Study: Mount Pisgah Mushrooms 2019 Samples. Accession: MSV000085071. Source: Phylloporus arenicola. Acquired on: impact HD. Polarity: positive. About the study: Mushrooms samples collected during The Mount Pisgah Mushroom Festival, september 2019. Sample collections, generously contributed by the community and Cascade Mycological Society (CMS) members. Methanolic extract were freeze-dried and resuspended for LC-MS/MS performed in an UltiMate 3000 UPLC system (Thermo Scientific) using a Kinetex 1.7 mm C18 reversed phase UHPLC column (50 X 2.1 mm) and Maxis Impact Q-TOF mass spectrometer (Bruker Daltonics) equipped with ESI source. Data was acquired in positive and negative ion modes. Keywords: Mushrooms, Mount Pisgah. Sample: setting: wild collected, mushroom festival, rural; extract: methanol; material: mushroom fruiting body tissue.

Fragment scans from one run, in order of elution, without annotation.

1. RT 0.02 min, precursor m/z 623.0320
623.0320  100; 540.0030  80; 477.9862  30; 558.0164  24; 475.9901  16; 393.9641  15; 455.9818  13; 413.9705  12; 415.9653  10; 541.0071  10; 331.9436  8; 289.9304  6; 351.9510  6; 353.9443  6; 457.9776  5; 291.9264  4

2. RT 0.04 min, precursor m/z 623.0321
623.0311  100; 540.0043  80; 477.9843  29; 558.0144  23; 475.9880  15; 455.9828  15; 393.9643  15; 415.9655  12; 413.9705  10; 541.0062  8; 331.9424  8; 351.9512  8; 478.9887  5; 289.9312  5; 457.9794  4

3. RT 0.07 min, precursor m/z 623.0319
623.0323  100; 540.0037  81; 477.9851  30; 558.0144  24; 475.9902  18; 393.9640  15; 455.9818  13; 415.9650  11; 541.0075  9; 413.9712  7; 351.9517  6; 331.9424  5; 269.9213  5; 395.9590  5; 457.9800  4; 289.9285  4

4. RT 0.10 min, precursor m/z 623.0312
623.0318  100; 540.0031  81; 477.9846  32; 558.0144  22; 393.9621  15; 475.9895  15; 455.9826  13; 413.9692  11; 415.9671  10; 331.9429  9; 541.0058  8; 351.9474  7; 457.9787  6; 289.9297  5; 395.9590  4

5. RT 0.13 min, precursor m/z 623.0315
623.0319  100; 540.0037  78; 477.9848  28; 558.0149  27; 475.9882  16; 393.9635  15; 455.9828  14; 413.9702  12; 415.9655  10; 541.0079  8; 351.9514  8; 331.9445  7; 290.9141  4; 457.9778  4; 289.9303  4; 353.9449  4

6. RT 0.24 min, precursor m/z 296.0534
104.0792  100; 112.8691  31; 161.9729  24; 86.0657  21; 114.8662  20; 236.9766  18; 236.1313  13; 117.9797  10; 296.0526  8; 230.1214  5; 195.0938  5; 276.1292  4; 95.0320  4; 163.9725  4; 105.0803  4; 258.1181  3; 166.0474  3

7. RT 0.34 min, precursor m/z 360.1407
84.9979  100; 145.0257  76; 127.0135  63; 97.0000  32; 109.0008  25; 163.0382  19; 205.0484  14; 115.0119  11; 99.0153  10; 206.0535  8; 81.0023  7; 239.0283  5; 87.0134  5; 120.0551  5; 221.0157  4; 166.0644  4; 192.0260  4; 175.0368  4; 91.0091  4; 69.0012  4; 281.0421  4; 103.0112  3; 86.0014  3; 146.0283  3

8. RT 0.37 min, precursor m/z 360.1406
84.9981  100; 145.0256  78; 127.0129  59; 97.0001  41; 109.0005  27; 120.0545  22; 163.0386  19; 166.0645  19; 115.0120  11; 99.0138  10; 87.0142  8; 187.0340  8; 91.0098  5; 136.0515  5; 221.0157  5; 128.0172  5; 205.0497  5; 86.0674  4; 81.0038  4; 121.0564  4; 281.0376  4; 209.0166  4; 180.0649  4; 239.0287  4; 149.9397  4; 72.9964  3; 103.0118  3; 71.0157  3

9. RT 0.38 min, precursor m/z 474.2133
132.0769  100; 86.0663  60; 136.0369  11; 133.0797  6; 268.0883  6; 130.0241  5

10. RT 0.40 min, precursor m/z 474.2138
132.0768  100; 86.0664  58; 136.0372  23; 133.0805  9; 268.0889  5; 87.0701  4

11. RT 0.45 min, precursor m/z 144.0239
113.0023  100; 111.9942  37; 144.0240  27; 126.0115  26; 114.0053  9

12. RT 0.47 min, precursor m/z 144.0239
113.0027  100; 111.9945  37; 144.0239  28; 126.0110  24; 114.0047  7; 98.9977  3

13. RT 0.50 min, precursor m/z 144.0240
113.0023  100; 111.9942  32; 144.0242  24; 126.0116  23; 114.0050  5

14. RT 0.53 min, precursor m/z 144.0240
113.0023  100; 111.9945  31; 126.0115  27; 144.0231  23; 114.0057  7

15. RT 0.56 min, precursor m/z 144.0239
113.0022  100; 111.9941  40; 126.0116  27; 144.0233  25; 98.9972  7; 114.0091  7; 70.9627  7; 127.0159  6; 84.9797  5; 80.0176  5

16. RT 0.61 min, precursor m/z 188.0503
118.0390  100; 143.0486  68; 115.0278  51; 144.0560  26; 130.0405  23; 142.0404  23; 146.0343  20; 91.0250  17; 116.0346  14; 158.0366  13; 117.0325  9; 98.9464  9; 170.0384  7; 114.0270  7; 103.0233  5; 132.0178  5; 159.0750  4; 119.0465  4; 67.0203  4; 84.0518  4

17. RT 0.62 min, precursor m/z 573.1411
573.1411  100; 441.0944  67; 287.0604  23; 442.1016  12; 155.0089  6; 288.0650  5; 443.1026  5; 173.0215  5; 271.0642  5; 419.1122  3; 347.0836  3; 276.0604  3; 309.0442  2; 365.0979  2; 233.0719  2

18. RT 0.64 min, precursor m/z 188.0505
118.0384  100; 143.0484  90; 142.0417  31; 91.0249  28; 146.0362  28; 115.0273  28; 144.0558  25; 170.0377  18; 116.0337  14; 130.0411  14; 117.0438  8; 117.0303  7; 147.0407  6; 188.0496  6; 119.0414  6; 155.0374  6; 145.0458  5; 133.0400  5

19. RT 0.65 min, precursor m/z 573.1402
573.1408  100; 441.0947  54; 287.0614  23; 442.0976  14; 309.0471  4; 419.1108  4; 155.0107  4; 271.0662  3; 173.0209  3; 229.0507  3; 443.0968  2; 216.0362  2; 347.0900  2

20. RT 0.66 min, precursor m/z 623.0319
623.0315  100; 540.0027  95; 477.9861  32; 558.0148  28; 475.9892  19; 455.9816  16; 393.9634  15; 415.9662  14; 413.9712  11; 541.0072  9; 331.9442  8; 351.9510  6; 289.9311  5; 457.9766  5

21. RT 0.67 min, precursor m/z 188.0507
118.0385  100; 143.0491  78; 146.0371  37; 144.0572  28; 115.0275  27; 117.0316  26; 91.0244  23; 142.0429  22; 116.0284  13; 170.0383  11; 130.0413  9; 110.9791  7; 86.0653  7; 155.0337  6; 119.0421  6; 158.0354  5; 141.0342  5; 188.0477  5

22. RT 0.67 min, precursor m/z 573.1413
573.1420  100; 441.0946  48; 287.0619  21; 442.0969  10; 309.0456  7; 443.0944  5; 271.0638  5; 173.0223  4; 288.0610  3; 347.0872  3; 419.1035  2; 229.0483  1

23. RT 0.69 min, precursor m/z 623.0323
623.0325  100; 540.0038  88; 477.9848  32; 558.0146  26; 393.9631  20; 475.9902  18; 455.9834  18; 415.9653  13; 331.9433  11; 413.9713  9; 541.0055  8; 351.9515  6; 457.9777  5; 373.9551  5; 478.9829  4; 290.9132  4; 289.9318  4; 269.9229  4

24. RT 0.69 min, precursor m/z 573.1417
573.1414  100; 441.0950  54; 287.0611  16; 442.0983  12; 309.0464  4; 271.0675  4; 155.0068  3; 173.0219  3; 443.0989  2; 215.0339  2; 347.0866  2; 419.1101  2; 156.0142  2

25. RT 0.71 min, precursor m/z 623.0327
623.0320  100; 540.0033  85; 477.9858  32; 558.0152  27; 393.9620  19; 455.9831  16; 475.9904  16; 413.9713  12; 415.9653  11; 331.9448  10; 541.0057  8; 351.9503  7; 457.9782  5; 333.9382  4; 289.9294  4

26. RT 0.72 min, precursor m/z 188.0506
118.0378  100; 143.0493  53; 142.0397  40; 115.0284  37; 144.0557  34; 170.0419  29; 146.0360  27; 114.0286  15; 91.0268  14; 139.0206  10; 86.0661  9; 117.0457  9; 68.0169  8; 84.9299  8; 117.0315  8; 130.0394  7; 127.0282  6; 119.0436  6; 116.0312  6; 140.0276  5; 171.0410  4; 109.0376  4; 110.9457  4; 89.0074  4; 124.9633  4; 112.0372  4; 160.0534  4

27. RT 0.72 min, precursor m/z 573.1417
573.1418  100; 441.0953  45; 287.0591  20; 442.0991  11; 309.0454  5; 173.0218  4; 155.0089  4; 419.1046  3; 347.0860  2; 443.1014  2; 288.0665  2; 271.0605  2

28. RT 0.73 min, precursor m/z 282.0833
130.0400  100; 176.0486  33; 236.0756  20; 119.0466  20; 103.0262  12; 131.0440  10; 218.0625  10; 98.9480  10; 120.0544  10; 136.0529  8; 107.0239  6; 158.0393  5; 123.0171  5; 104.0312  5; 139.0139  5; 118.0401  4; 219.0700  4; 79.0233  4; 237.0766  3; 131.0248  3; 280.1330  3

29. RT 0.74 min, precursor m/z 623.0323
623.0313  100; 540.0043  87; 477.9847  32; 558.0141  28; 475.9900  19; 393.9627  17; 455.9824  17; 413.9716  10; 331.9429  10; 415.9656  10; 541.0077  10; 351.9510  8; 289.9306  6; 457.9793  5; 269.9225  5; 333.9396  4; 291.9255  4; 395.9586  4; 478.9892  4

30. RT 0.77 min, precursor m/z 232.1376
84.9984  100; 98.9468  24; 86.0646  17; 144.0786  17; 110.9489  12; 173.0597  12; 117.0429  10; 105.0404  9; 160.0570  8; 116.9666  8; 185.1104  7; 187.0677  7; 129.0415  7; 111.0148  6; 72.0490  6; 145.0766  6; 160.0262  6; 147.0950  6; 218.9992  5; 132.0574  5

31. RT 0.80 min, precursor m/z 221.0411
186.0695  100; 185.0624  79; 108.0406  74; 221.0405  32; 107.0329  26; 159.0569  12; 187.0722  12; 169.0420  10; 170.0491  7; 120.0563  5; 168.0354  5; 98.9444  4; 119.0612  3; 109.0457  3; 92.0202  3; 130.0408  3

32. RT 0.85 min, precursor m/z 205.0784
118.0389  100; 146.0360  80; 144.0569  45; 143.0493  42; 132.0559  29; 130.0397  25; 142.0404  24; 170.0383  21; 115.0280  18; 159.0684  15; 117.0335  13; 91.0245  11; 188.0497  11; 147.0409  9; 119.0418  6; 160.0525  4; 155.0396  4; 145.0572  3; 116.0323  3; 128.0230  3

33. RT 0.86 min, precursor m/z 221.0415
186.0700  100; 108.0405  70; 185.0613  68; 107.0323  24; 221.0408  18; 159.0577  10; 169.0414  9; 170.0494  9; 187.0735  6

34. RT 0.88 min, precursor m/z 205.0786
118.0387  100; 146.0365  90; 143.0491  46; 144.0562  43; 132.0557  28; 142.0415  20; 115.0285  20; 130.0400  19; 170.0387  17; 188.0512  17; 117.0325  11; 159.0680  11; 91.0245  5; 147.0402  5; 155.0399  5; 119.0422  4; 145.0611  3

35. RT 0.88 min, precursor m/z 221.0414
186.0697  100; 185.0624  82; 108.0403  55; 107.0326  23; 221.0420  23; 169.0407  9; 170.0495  8; 187.0739  6; 159.0560  5; 80.0179  3

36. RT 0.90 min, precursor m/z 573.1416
573.1407  100; 441.0952  60; 287.0599  26; 442.0982  13; 173.0217  5; 309.0464  4; 271.0632  4; 155.0088  4; 419.1052  4; 443.1012  3; 215.0341  3; 288.0652  3; 229.0522  2

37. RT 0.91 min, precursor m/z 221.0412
186.0697  100; 185.0618  81; 108.0409  55; 107.0326  21; 221.0407  21; 187.0728  9; 169.0401  8; 170.0498  7; 159.0571  6

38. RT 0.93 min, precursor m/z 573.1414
573.1410  100; 441.0943  56; 287.0604  19; 442.0982  11; 271.0646  5; 173.0214  4; 155.0077  3; 309.0456  3; 229.0536  3; 419.1099  3; 288.0632  2; 443.0967  2

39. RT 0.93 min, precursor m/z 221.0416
186.0692  100; 185.0623  83; 108.0405  57; 221.0410  25; 107.0332  22; 170.0485  10; 159.0560  9; 169.0421  6; 187.0728  5; 109.0434  3

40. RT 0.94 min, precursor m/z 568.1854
441.0945  100; 133.0246  31; 287.0586  30; 187.0405  15; 247.0646  12; 229.0541  12; 155.0115  12; 96.9990  11; 309.0466  9; 419.1100  9; 115.0128  8; 265.0786  8; 157.0268  7; 169.0283  6; 173.0193  6; 365.1058  5; 145.0269  5; 211.0405  4; 69.0004  4; 271.0611  3

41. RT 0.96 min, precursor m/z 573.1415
573.1405  100; 441.0945  51; 287.0612  22; 442.0984  11; 271.0654  5; 309.0476  5; 173.0208  5; 288.0640  4; 155.0092  3; 229.0515  3; 443.1001  2; 419.1080  2; 215.0341  2; 347.0841  2

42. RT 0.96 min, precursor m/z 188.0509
118.0386  100; 143.0491  69; 115.0269  48; 144.0560  31; 91.0245  24; 146.0360  24; 142.0403  24; 170.0381  15; 117.0343  12; 155.0395  9; 116.0340  7; 119.0409  7; 114.0277  6; 152.0286  4; 144.0223  4; 68.0179  3

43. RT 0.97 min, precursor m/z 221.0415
186.0690  100; 185.0622  82; 108.0410  65; 107.0325  26; 221.0414  24; 169.0415  9; 159.0567  7; 170.0500  6; 187.0715  6; 81.0259  4; 158.0497  3

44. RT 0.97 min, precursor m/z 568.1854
441.0954  100; 287.0606  32; 133.0249  30; 187.0383  18; 155.0100  17; 96.9992  17; 115.0128  16; 247.0669  10; 157.0265  9; 229.0533  8; 309.0483  6; 419.1101  6; 173.0227  5; 265.0765  5; 347.0831  5; 169.0287  5; 271.0646  5; 211.0446  4; 248.0681  4; 134.0275  4; 215.0353  4; 127.0107  4; 365.0952  3; 103.0078  3; 304.0356  3; 116.0154  3

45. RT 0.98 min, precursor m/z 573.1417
573.1415  100; 441.0948  58; 287.0605  25; 442.0972  13; 173.0211  6; 309.0475  6; 155.0087  4; 271.0642  4; 229.0509  3; 443.0985  3; 288.0656  3; 419.1102  3

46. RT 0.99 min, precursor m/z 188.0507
118.0390  100; 143.0489  79; 115.0278  45; 146.0369  41; 142.0422  28; 144.0562  24; 91.0243  17; 117.0320  15; 170.0392  10; 116.0320  8; 155.0371  7; 119.0409  4; 160.0543  4; 128.0327  4; 147.0407  4; 171.0407  3

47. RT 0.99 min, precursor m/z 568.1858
441.0945  100; 287.0595  35; 133.0244  33; 247.0658  13; 97.0002  12; 187.0387  12; 155.0105  10; 229.0512  9; 271.0645  9; 115.0111  8; 173.0215  8; 169.0274  7; 145.0240  7; 157.0258  7; 211.0421  6; 309.0457  5; 265.0786  5; 419.1122  3

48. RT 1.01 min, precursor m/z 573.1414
573.1412  100; 441.0946  54; 287.0609  26; 442.0968  11; 309.0464  6; 271.0644  5; 173.0205  4; 155.0088  4; 229.0521  2; 288.0637  2; 443.0995  2; 347.0866  2; 419.1104  2

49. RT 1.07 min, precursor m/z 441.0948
441.0941  100; 287.0607  38; 309.0462  20; 155.0111  8; 439.2271  8; 205.0460  7; 288.0645  7; 176.9946  6; 213.0223  6; 257.0478  6

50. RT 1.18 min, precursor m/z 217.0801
144.0568  100; 145.0601  11; 158.0601  10; 173.0877  7; 130.0389  7; 143.0483  6; 117.0443  5; 154.0428  5; 184.0395  4; 132.0563  4; 171.0684  4; 155.0364  4; 199.0631  4; 123.0180  3; 146.0712  3

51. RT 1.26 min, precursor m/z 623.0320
623.0313  100; 540.0040  85; 477.9849  32; 558.0139  29; 393.9634  19; 455.9814  14; 475.9893  14; 413.9705  13; 331.9431  12; 541.0058  10; 415.9669  10; 351.9503  7; 457.9793  6; 289.9306  5; 478.9828  4; 353.9457  4
